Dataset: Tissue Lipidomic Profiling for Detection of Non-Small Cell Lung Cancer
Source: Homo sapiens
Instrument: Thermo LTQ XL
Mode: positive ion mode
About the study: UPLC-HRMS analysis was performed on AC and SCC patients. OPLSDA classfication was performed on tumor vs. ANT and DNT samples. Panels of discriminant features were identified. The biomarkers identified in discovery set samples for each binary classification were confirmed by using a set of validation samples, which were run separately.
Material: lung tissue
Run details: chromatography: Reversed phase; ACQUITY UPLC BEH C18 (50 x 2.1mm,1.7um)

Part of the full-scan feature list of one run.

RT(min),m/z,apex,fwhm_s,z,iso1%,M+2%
15.09,256.2633,5.2e5,21,-,-,-
15.11,337.2733,3.0e6,26,-,-,-
15.11,856.7406,3.0e6,11,1,64,-
15.11,429.3724,2.1e6,29,1,28,-
15.11,1008.8733,1.3e6,8,1,84,42
15.11,664.6957,1.2e6,7,1,39,-
15.11,883.7604,6.4e5,8,-,-,-
15.11,836.7328,5.2e5,8,-,-,-
15.11,521.4559,4.7e5,8,-,-,-
15.11,932.7699,4.7e5,12,-,-,-
15.13,776.7480,1.6e6,7,1,46,-
15.13,310.3102,1.1e6,68,-,-,-
15.13,519.4406,6.0e5,6,-,-,-
15.13,746.5684,5.7e5,11,-,-,-
15.13,107.8635,4.5e5,6,-,-,-
15.15,996.8001,6.6e6,8,1,71,-
15.15,1022.8142,1.7e6,14,1,53,-
15.15,547.4722,1.6e6,11,-,-,-
15.15,823.6760,1.0e6,9,-,-,-
15.15,1018.8191,9.7e5,13,1,73,-
15.15,761.5864,7.7e5,22,-,-,-
15.15,703.5744,7.2e5,21,-,-,-
15.15,786.6001,7.0e5,25,-,-,-
15.15,694.7066,5.7e5,18,-,-,-
15.15,638.5722,5.1e5,7,-,-,-
15.17,995.8497,2.3e6,8,1,69,-
15.17,887.7919,1.6e6,8,-,-,-
15.17,1073.8966,1.5e6,12,-,-,-
15.17,1090.9149,9.2e5,53,1,85,-
15.17,1021.8660,8.6e5,11,1,77,-
15.19,969.8346,7.5e6,8,1,61,23
15.19,849.6942,2.6e6,11,1,71,-
15.19,907.7042,1.9e6,8,1,73,-
15.19,1150.8827,1.1e6,7,-,-,-
15.19,893.7974,9.7e5,41,-,-,-
15.19,866.6688,9.6e5,14,-,-,-
15.19,706.7066,9.0e5,9,-,-,-
15.19,738.7319,8.1e5,14,-,-,-
15.21,105.1968,8.6e5,8,-,-,-
15.21,839.6530,6.1e5,8,-,-,-
15.21,612.6072,4.5e5,12,-,-,-
15.23,937.7954,6.9e6,18,-,-,-
15.23,1001.8214,4.5e6,19,-,-,-
15.23,908.7685,1.4e6,21,-,-,-
15.23,1124.8972,1.3e6,9,1,67,-
15.23,790.5943,1.1e6,9,-,-,-
15.23,224.1891,9.6e5,9,-,-,-
15.23,862.7480,7.2e5,18,-,-,-
15.23,224.4402,6.8e5,8,-,-,-
15.23,662.5709,6.1e5,21,-,-,-
15.25,938.8139,7.3e6,18,-,-,-
15.25,875.7081,6.0e6,17,1,65,-
15.25,917.6981,5.5e6,18,-,-,-
15.25,824.7660,1.6e6,9,1,58,-
15.25,854.7291,1.4e6,11,-,-,-
15.25,889.7701,1.2e6,4,-,-,-
15.25,651.5343,7.9e5,17,-,-,-
15.25,788.6152,7.7e5,29,-,-,-
15.25,217.6854,7.1e5,12,-,-,-
15.25,1068.3464,7.0e5,14,1,88,93
15.25,279.2317,6.7e5,28,-,-,-
15.25,217.9364,5.1e5,7,-,-,-
15.25,1048.8836,4.0e5,9,-,-,-
15.27,911.7828,6.7e6,17,-,-,-
15.27,912.7970,6.4e6,14,-,-,-
15.27,891.6822,3.8e6,13,1,63,-
15.27,105.3083,1.2e6,6,-,-,-
15.27,102.3045,9.0e5,17,-,-,-
15.27,1048.8296,8.1e5,9,1,88,-
15.27,967.7132,6.6e5,14,1,66,-
15.27,628.3744,5.8e5,31,-,-,-
15.29,102.3064,3.7e6,11,-,-,-
15.29,1092.9311,3.3e6,11,1,75,32
15.29,102.4179,2.6e6,11,-,-,-
15.29,925.7254,1.9e6,13,1,90,-
15.29,1134.8900,1.7e6,9,1,67,-
15.29,105.1969,1.7e6,5,-,-,-
15.29,804.7803,1.6e6,9,1,48,-
15.29,778.7632,1.4e6,7,-,-,-
15.29,941.6975,1.4e6,11,1,63,-
15.29,754.6913,1.4e6,18,1,48,-
15.29,987.8108,8.5e5,9,-,-,-
15.29,362.3262,6.4e5,22,-,-,-
15.29,611.5553,6.1e5,24,-,-,-
15.29,960.7981,6.1e5,14,-,-,-
15.29,334.2948,5.4e5,14,-,-,-
15.31,520.5085,3.4e6,11,1,33,-
15.31,634.5395,2.4e6,27,-,-,-
15.31,1060.8504,1.6e6,11,-,-,-
15.31,607.5637,9.8e5,13,-,-,-
15.31,909.7711,9.4e5,25,-,-,-
15.31,951.7397,8.0e5,17,1,54,-
15.31,1034.8333,7.0e5,11,-,-,-
15.31,587.5029,4.8e5,11,-,-,-
15.32,961.7974,1.8e6,13,1,96,-
15.32,546.5244,7.8e5,5,-,-,-
15.34,832.7384,4.9e6,13,1,65,-
15.34,806.7217,3.7e6,13,1,55,-
15.34,102.6409,1.5e6,13,-,-,-
15.34,934.7841,1.4e6,22,-,-,-
15.34,714.6177,1.3e6,7,1,59,-
15.34,752.7483,1.1e6,7,1,49,-
15.34,988.8252,1.0e6,14,-,-,-
15.34,708.7235,1.0e6,9,1,42,-
15.34,1012.8289,7.5e5,6,-,-,-
15.34,1181.8907,7.2e5,8,-,-,-
15.34,103.0951,5.4e5,11,-,-,-
15.34,162.1487,4.7e5,22,-,-,-
15.36,998.8118,3.9e6,21,1,76,-
15.36,780.7063,2.5e6,15,1,56,-
15.36,1050.8413,2.1e6,9,1,58,53
15.36,600.6069,1.0e6,15,-,-,-
15.36,752.5572,5.8e5,8,-,-,-
15.36,118.1228,5.1e5,13,-,-,-
15.36,758.5682,5.1e5,12,-,-,-
15.36,415.3887,4.3e5,9,-,-,-
15.38,102.5303,5.1e6,5,-,-,-
15.38,1024.8283,3.5e6,11,1,79,-
15.38,700.6265,1.7e6,17,1,58,-
15.38,105.4207,1.2e6,16,-,-,-
15.38,407.3323,6.3e5,8,-,-,-
15.38,954.7575,5.8e5,5,-,-,-
15.38,636.5548,5.2e5,5,-,-,-
15.38,518.4931,4.1e5,13,-,-,-
15.38,100.1903,4.0e5,5,-,-,-
15.40,1000.8169,7.2e6,18,-,-,-
15.40,910.7846,5.3e6,18,-,-,-
15.40,927.7401,5.0e6,8,1,67,25
15.40,1026.8326,4.4e6,7,1,61,21
15.40,964.8295,4.4e6,7,1,56,-
15.40,102.6419,3.8e6,7,-,-,-
15.40,963.8124,3.6e6,9,-,-,-
15.40,943.7135,3.5e6,7,1,73,-
15.40,918.7013,3.4e6,18,-,-,-
15.40,1074.9183,2.1e6,24,-,-,-
15.40,1122.8883,1.9e6,6,1,73,-
15.40,989.8278,1.1e6,13,-,-,-
15.40,990.8462,1.1e6,7,1,82,-
15.40,635.5432,1.0e6,46,-,-,-
15.40,722.5080,8.3e5,28,-,-,-
15.40,105.5323,7.9e5,7,-,-,-
15.40,601.6109,6.4e5,8,-,-,-
15.40,361.1530,5.0e5,7,-,-,-
15.42,936.7990,2.4e6,8,-,-,-
15.42,521.4562,1.4e6,7,-,-,-
15.42,1152.9010,1.2e6,5,-,-,-
15.42,799.6788,1.1e6,6,-,-,-
15.42,959.8554,7.2e5,12,-,-,-
15.42,469.4363,6.7e5,8,-,-,-
15.42,495.4408,5.3e5,6,-,-,-
15.42,736.5422,4.5e5,8,-,-,-
15.42,619.5255,4.5e5,11,-,-,-
15.44,867.6816,5.3e6,9,1,46,20
15.44,1075.9151,4.0e6,14,-,-,-
15.44,1049.8972,3.4e6,11,1,72,34
15.44,825.6936,3.3e6,8,1,73,26
15.44,550.4906,1.5e6,12,-,-,-
15.44,261.2423,9.3e5,14,-,-,-
15.44,269.2109,5.4e5,7,-,-,-
15.46,547.4717,2.4e6,11,1,46,-
15.46,841.6664,2.1e6,11,-,-,-
15.46,330.3365,8.4e5,34,-,-,-
15.48,997.8653,1.2e6,13,-,-,-
15.48,960.8565,9.8e5,13,-,-,-
15.48,291.2163,8.8e5,22,-,-,-
15.48,765.6426,8.6e5,25,-,-,-
15.48,105.5319,6.9e5,7,-,-,-
15.50,855.7426,7.6e6,9,1,62,-
15.50,1002.8324,7.1e6,17,-,-,-
15.50,882.7614,1.9e6,11,-,-,-
15.50,523.4717,1.6e6,13,-,-,-
15.50,998.8675,1.5e6,6,-,-,-
15.50,131.0856,7.6e5,8,-,-,-
15.50,211.9363,6.1e5,8,-,-,-
15.52,218.1893,3.0e6,9,2,24,-
15.52,218.4401,1.6e6,11,-,-,-
15.52,236.1491,1.5e6,42,-,-,-
15.52,224.6930,1.4e6,11,-,-,-
15.52,356.3520,8.3e5,33,-,-,-
15.52,386.3532,7.2e5,47,-,-,-
15.52,298.2739,6.2e5,33,-,-,-
15.52,338.3323,6.0e5,14,-,-,-
15.54,919.7130,7.5e6,17,1,63,-
15.54,102.5303,3.1e6,7,-,-,-
15.54,102.7535,1.6e6,13,-,-,-
15.54,612.5569,9.6e5,21,-,-,-
15.56,1136.9044,2.2e6,9,1,102,-
15.56,629.5438,7.8e5,10,-,-,-
15.56,108.5335,5.0e5,7,-,-,-
15.58,1027.8466,2.0e6,8,-,-,-
15.58,102.8655,1.8e6,7,-,-,-
15.58,1110.8888,1.8e6,11,1,60,-
15.58,343.2954,1.1e6,42,-,-,-
15.58,295.2265,4.7e5,9,-,-,-
15.60,1052.8607,3.0e6,8,1,83,52
15.60,1093.9334,1.5e6,9,-,-,-
15.60,366.3728,8.8e5,71,-,-,-
15.60,806.7922,8.3e5,9,-,-,-
15.60,412.3784,6.0e5,7,-,-,-
15.62,1003.8349,4.4e6,19,-,-,-
15.62,1041.8974,2.3e6,10,1,62,34
15.62,105.4209,1.7e6,9,-,-,-
15.62,953.7556,1.3e6,22,1,77,-
15.62,105.5324,1.2e6,9,-,-,-
15.62,748.5418,1.2e6,6,-,-,-
15.62,1048.9078,1.0e6,5,-,-,-
15.62,868.7361,9.4e5,13,-,-,-
15.62,1058.9222,7.4e5,9,-,-,-
15.62,180.0865,7.0e5,13,-,-,-
15.62,101.6448,6.0e5,9,-,-,-
15.64,1124.9025,1.5e6,8,-,-,-
15.64,1022.8925,1.2e6,7,-,-,-
15.64,969.7281,9.4e5,6,-,-,-
15.64,145.0494,9.2e5,12,-,-,-
15.64,875.7081,7.4e5,5,-,-,-
15.64,222.1333,6.0e5,9,-,-,-
15.64,205.0681,6.0e5,6,-,-,-
15.66,1028.8474,2.5e6,12,1,82,-
15.66,102.9769,1.4e6,8,-,-,-
15.66,991.8404,1.1e6,8,-,-,-
15.66,990.8333,9.3e5,8,-,-,-
15.66,971.7427,8.3e5,6,-,-,-
15.66,954.8389,7.9e5,8,-,-,-
15.66,362.3261,6.9e5,12,-,-,-
15.66,989.8281,6.8e5,6,-,-,-
15.68,808.7377,6.4e6,10,1,51,20
15.68,690.6174,4.6e6,6,1,45,-
15.68,966.8430,3.5e6,15,-,-,-
15.68,782.7214,3.0e6,13,1,52,-
15.68,955.7704,1.9e6,8,1,66,-
15.68,443.4202,1.7e6,10,-,-,-
15.68,865.7273,1.4e6,5,-,-,-
15.68,105.6447,1.4e6,7,-,-,-
15.68,891.7392,1.1e6,6,1,67,-
15.68,105.7563,1.0e6,7,-,-,-
15.68,100.4142,7.1e5,13,-,-,-
15.68,354.3362,6.3e5,13,-,-,-
15.68,605.6051,5.0e5,6,-,-,-
15.68,907.7098,4.9e5,7,-,-,-
15.70,102.7543,6.0e6,10,-,-,-
15.70,102.8658,4.1e6,9,-,-,-
15.70,945.7294,3.8e6,8,1,51,31
15.70,965.8266,3.5e6,10,-,-,-
15.70,665.4592,3.2e6,13,-,-,-
15.70,161.1323,1.5e6,6,-,-,-
15.70,175.1480,1.4e6,5,-,-,-
15.70,906.7926,1.4e6,6,-,-,-
15.70,386.3775,1.4e6,6,-,-,-
15.70,391.2836,1.3e6,13,-,-,-
15.70,723.5093,1.0e6,25,-,-,-
15.70,147.1167,9.6e5,7,-,-,-
15.70,149.1324,7.7e5,6,-,-,-
15.70,381.0788,7.5e5,7,-,-,-
15.70,145.1012,6.1e5,14,-,-,-
15.70,162.1487,6.0e5,8,-,-,-
15.70,100.5256,4.1e5,6,-,-,-
15.71,893.8297,2.1e6,5,-,-,-
15.71,880.7755,1.1e6,5,-,-,-
15.71,555.1698,1.0e6,5,-,-,-
15.71,172.2058,8.3e5,26,-,-,-
15.71,127.0390,8.2e5,36,-,-,-
15.73,1051.9132,5.1e6,10,1,66,-
15.73,827.7090,3.7e6,6,1,43,-
15.73,992.8779,1.9e6,8,1,58,-
15.73,350.3413,7.3e5,17,-,-,-
15.73,640.5861,6.8e5,7,-,-,-
15.75,549.4869,6.8e6,8,1,40,-
15.75,523.4717,2.2e6,10,-,-,-
15.75,843.6832,1.3e6,14,-,-,-
15.75,321.3151,1.1e6,26,-,-,-
15.75,269.2111,5.4e5,14,-,-,-
15.77,857.7576,5.9e6,12,1,57,-
15.77,1005.8527,3.6e6,19,-,-,-
15.77,875.0753,2.2e6,9,-,-,-
15.77,910.8575,1.2e6,16,-,-,-
15.77,101.7548,7.7e5,7,-,-,-
15.79,100.3106,5.6e6,12,-,-,-
15.79,218.6932,3.8e6,9,-,-,-
15.79,883.7743,2.6e6,8,-,-,-
15.79,218.9440,2.2e6,10,-,-,-
15.79,875.4955,2.1e6,12,-,-,-
15.79,1026.9049,1.9e6,5,-,-,-
15.79,874.0954,1.6e6,9,-,-,-
15.79,212.1895,1.3e6,10,-,-,-
15.79,225.4478,1.1e6,9,-,-,-
15.79,352.3208,9.4e5,35,-,-,-
15.79,212.4403,8.4e5,10,-,-,-
15.79,118.0652,7.0e5,24,-,-,-
15.81,869.6989,5.5e6,15,1,50,-
15.81,100.1970,2.8e6,10,-,-,-
15.81,1138.9184,1.7e6,10,-,-,-
15.81,225.1969,1.5e6,13,-,-,-
15.81,103.0892,1.3e6,8,-,-,-
15.81,682.4858,1.1e6,29,-,-,-
15.81,101.7553,8.2e5,6,-,-,-
15.83,100.6380,9.6e5,9,-,-,-
15.83,100.7496,5.4e5,8,-,-,-
15.85,102.9782,3.1e6,7,-,-,-
15.85,547.4712,6.3e5,10,-,-,-
15.87,236.1491,7.3e5,13,-,-,-
15.87,327.0778,6.7e5,24,-,-,-
15.87,319.2837,6.4e5,9,-,-,-
15.87,388.2531,4.8e5,7,-,-,-
15.89,808.7367,1.4e6,13,-,-,-
15.89,945.7288,8.1e5,7,-,-,-
15.89,158.1538,7.8e5,14,-,-,-
15.91,1050.9250,2.3e6,7,-,-,-
15.91,1074.9202,2.2e6,14,1,74,-
15.91,1048.9397,1.2e6,7,-,-,-
15.91,895.7574,1.1e6,9,-,-,-
15.91,863.6932,1.1e6,12,-,-,-
15.91,875.6524,8.4e5,12,-,-,-
15.93,102.9782,3.5e6,5,-,-,-
15.93,105.8685,1.3e6,7,-,-,-
15.93,628.6021,1.2e6,37,-,-,-
15.93,884.8404,7.9e5,8,-,-,-
15.93,909.7303,7.0e5,6,-,-,-
15.93,875.6719,6.9e5,5,-,-,-
15.93,119.6578,5.9e5,5,-,-,-
15.95,1004.8475,5.1e6,19,-,-,-
15.95,810.7528,5.0e6,12,1,63,21
15.95,967.8439,3.0e6,10,-,-,-
15.95,957.7866,2.1e6,8,1,54,-
15.95,893.7564,1.6e6,7,-,-,-
15.95,993.8590,1.1e6,6,-,-,-
15.95,748.5429,1.1e6,7,-,-,-
15.95,1082.8941,1.0e6,6,-,-,-
15.95,105.9801,9.5e5,7,-,-,-
15.95,841.7246,8.3e5,7,-,-,-
15.95,116.1435,7.9e5,10,-,-,-
15.95,760.5828,7.6e5,9,-,-,-
15.95,764.5735,7.3e5,6,-,-,-
15.95,205.0858,7.2e5,12,-,-,-
15.97,931.7702,6.2e6,10,1,59,-
15.97,882.7919,3.8e6,7,1,54,-
15.97,103.0898,3.2e6,13,-,-,-
15.97,968.8596,3.1e6,14,1,75,-
15.97,947.7454,3.0e6,10,1,58,-
15.97,908.8071,2.8e6,6,1,70,-
15.97,1058.9248,2.3e6,7,-,-,-
15.97,1031.8664,2.0e6,8,-,-,-
15.97,1030.8615,1.9e6,9,-,-,-
15.97,443.4203,1.8e6,12,1,37,-
15.97,867.7385,1.6e6,7,1,69,-
15.97,813.6839,1.5e6,19,1,55,-
15.97,966.8448,1.2e6,7,-,-,-
15.97,973.7591,9.4e5,9,-,-,-
15.97,1041.8998,9.1e5,12,-,-,-
15.97,787.6675,8.3e5,7,-,-,-
15.97,191.0701,7.2e5,7,-,-,-
15.97,429.4048,6.9e5,7,-,-,-
15.97,144.1382,4.5e5,6,-,-,-
15.99,940.8318,2.4e6,7,-,-,-
16.00,1079.9444,4.7e6,14,-,-,-
16.00,856.7777,2.0e6,6,-,-,-
16.00,886.8573,1.7e6,12,1,71,-
16.02,100.3089,1.3e6,10,-,-,-
16.04,100.5343,3.8e6,6,-,-,-
16.04,1053.9278,2.4e6,14,1,70,-
16.04,885.7908,1.6e6,8,-,-,-
16.04,219.4480,1.3e6,10,-,-,-
16.04,668.6326,6.4e5,6,-,-,-
16.04,666.4624,5.7e5,12,-,-,-
16.06,1006.8631,4.5e6,21,1,66,-
16.06,1080.9474,3.5e6,13,1,43,-
16.06,219.1971,2.4e6,9,-,-,-
16.06,877.5133,1.6e6,9,1,48,-
16.06,212.6932,1.2e6,7,-,-,-
16.06,876.1101,9.8e5,9,-,-,-
16.06,100.8619,8.6e5,6,-,-,-
16.06,269.2109,6.9e5,26,-,-,-
16.06,263.2365,6.5e5,13,-,-,-
16.08,100.4214,2.4e6,13,-,-,-
16.08,103.2022,1.9e6,19,-,-,-
16.08,225.7008,1.2e6,10,-,-,-
16.08,100.6460,1.1e6,8,-,-,-
16.08,225.9517,6.8e5,9,-,-,-
16.10,871.7136,5.7e6,16,1,44,-
16.10,933.7852,2.9e6,23,-,-,-
16.10,858.7906,2.5e6,8,1,70,-
16.10,970.8780,2.3e6,21,1,66,-
16.10,912.8719,2.1e6,12,1,56,-
16.10,845.6978,1.9e6,15,1,57,-
16.10,876.6867,1.4e6,9,-,-,-
16.10,750.5423,9.4e5,12,-,-,-
16.10,118.1228,6.1e5,29,-,-,-
16.12,884.8055,2.6e6,17,1,46,-
16.12,830.7278,2.6e6,15,-,-,-
16.12,960.8889,2.0e6,7,1,65,-
16.12,103.3137,1.3e6,14,-,-,-
16.12,415.3567,9.5e5,12,-,-,-
16.12,682.4861,9.1e5,38,-,-,-
16.12,328.3210,7.5e5,16,-,-,-
16.12,629.5478,7.4e5,30,-,-,-
16.14,923.7443,7.8e6,19,1,67,-
16.14,1025.9028,5.1e6,8,1,83,42
16.14,724.5277,2.3e6,10,1,51,-
16.14,413.3410,1.4e6,10,-,-,-
16.14,117.8806,1.4e6,6,-,-,-
16.14,611.5548,1.4e6,7,1,64,-
